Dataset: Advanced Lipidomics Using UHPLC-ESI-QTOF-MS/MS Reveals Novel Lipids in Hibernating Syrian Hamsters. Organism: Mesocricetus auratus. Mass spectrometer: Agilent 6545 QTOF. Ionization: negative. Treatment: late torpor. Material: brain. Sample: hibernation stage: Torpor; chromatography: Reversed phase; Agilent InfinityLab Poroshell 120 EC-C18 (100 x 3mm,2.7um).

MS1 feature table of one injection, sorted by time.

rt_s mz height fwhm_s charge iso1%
538 890.600 2.2e3 8 1 47
538 814.605 2.0e3 8 - -
538 848.585 1.4e3 7 1 41
538 979.612 1.3e3 7 - -
538 827.566 9.5e2 7 - -
539 811.592 2.1e3 7 1 50
539 830.490 2.0e3 7 1 49
539 726.505 1.8e3 8 - -
539 813.531 1.4e3 7 1 49
539 853.568 1.1e3 7 1 49
539 775.548 6.0e3 8 1 56
539 1520.209 1.5e3 6 1 101
539 644.502 1.4e3 7 1 41
539 671.501 1.3e3 6 1 66
539 752.521 1.3e3 9 - -
539 810.562 1.3e3 9 - -
539 767.567 1.1e3 7 - -
540 815.606 6.5e3 7 1 44
540 739.527 1.3e3 7 - -
540 715.575 1.4e3 9 1 50
540 766.570 1.3e3 7 - -
541 154.946 1.3e3 39 - -
541 174.953 1.0e3 25 - -
541 763.527 1.5e3 8 - -
542 772.555 1.5e3 7 1 54
542 1605.175 1.4e3 7 1 100
543 1523.173 2.9e3 8 1 92
544 718.538 1.3e3 11 - -
544 495.441 9.8e2 34 - -
544 838.559 3.3e3 14 1 58
544 958.587 3.0e3 12 - -
545 1608.139 2.1e3 8 - -
545 817.574 1.8e3 12 - -
545 890.557 1.3e3 11 - -
545 1526.136 5.1e3 8 1 91
545 877.582 1.9e3 12 - -
545 832.533 1.4e3 12 - -
546 768.531 2.5e3 12 1 50
546 819.575 2.7e3 8 - -
546 1609.142 1.9e3 9 1 64
547 796.549 1.3e3 31 - -
548 1038.584 6.6e3 13 1 49
548 748.528 1.5e3 10 - -
549 729.468 2.6e3 13 1 47
549 896.559 2.2e3 13 1 52
549 850.534 1.4e3 13 - -
549 687.543 1.8e3 7 1 49
549 877.553 1.4e3 15 - -
549 830.527 1.3e3 12 - -
550 768.598 4.3e3 10 1 63
550 833.452 2.2e3 14 1 45
550 398.265 7.9e3 252 - -
550 1120.586 2.1e3 13 1 53
550 915.455 1.1e3 10 - -
551 396.392 2.7e3 32 - -
551 828.619 1.1e3 10 1 53
551 697.517 5.4e3 11 1 62
551 888.622 2.5e3 8 1 60
551 740.523 1.7e3 19 - -
551 974.532 1.5e3 8 1 54
551 978.563 1.0e3 16 - -
551 811.471 1.0e3 14 - -
552 152.991 3.5e3 10 - -
552 840.609 2.7e3 8 1 65
552 628.549 1.1e3 7 1 45
552 804.574 1.1e3 8 1 55
552 673.517 2.7e3 11 - -
552 151.995 1.8e3 7 - -
552 387.025 1.0e3 9 - -
553 810.525 7.4e3 10 1 46
553 721.516 1.1e3 7 - -
553 172.956 9.8e2 22 - -
553 860.544 9.5e2 24 - -
553 892.529 3.4e3 9 1 47
554 674.519 1.2e3 12 - -
554 886.572 9.5e2 5 - -
555 622.478 1.7e3 3 - -
555 811.606 2.1e3 8 - -
555 950.614 1.3e3 7 1 57
556 840.581 5.3e3 8 1 48
556 772.591 1.4e3 8 1 50
556 724.526 1.0e3 10 1 57
556 1552.150 9.6e2 8 1 99
556 892.607 4.7e3 8 1 58
556 790.587 4.1e3 5 1 44
556 868.612 3.7e3 9 1 51
557 974.609 1.3e3 7 1 55
558 728.594 1.9e3 8 1 25
559 507.353 2.2e3 50 - -
559 903.569 1.2e3 6 - -
559 722.503 1.2e3 11 1 62
560 840.711 1.4e3 11 1 73
560 798.580 1.1e3 12 - -
560 846.592 1.1e3 15 - -
561 647.539 3.8e3 11 - -
561 608.524 3.1e3 9 - -
561 628.529 1.5e3 9 1 34
561 582.525 1.5e3 11 1 50
561 822.571 1.5e3 7 - -
561 856.538 1.2e3 31 1 54
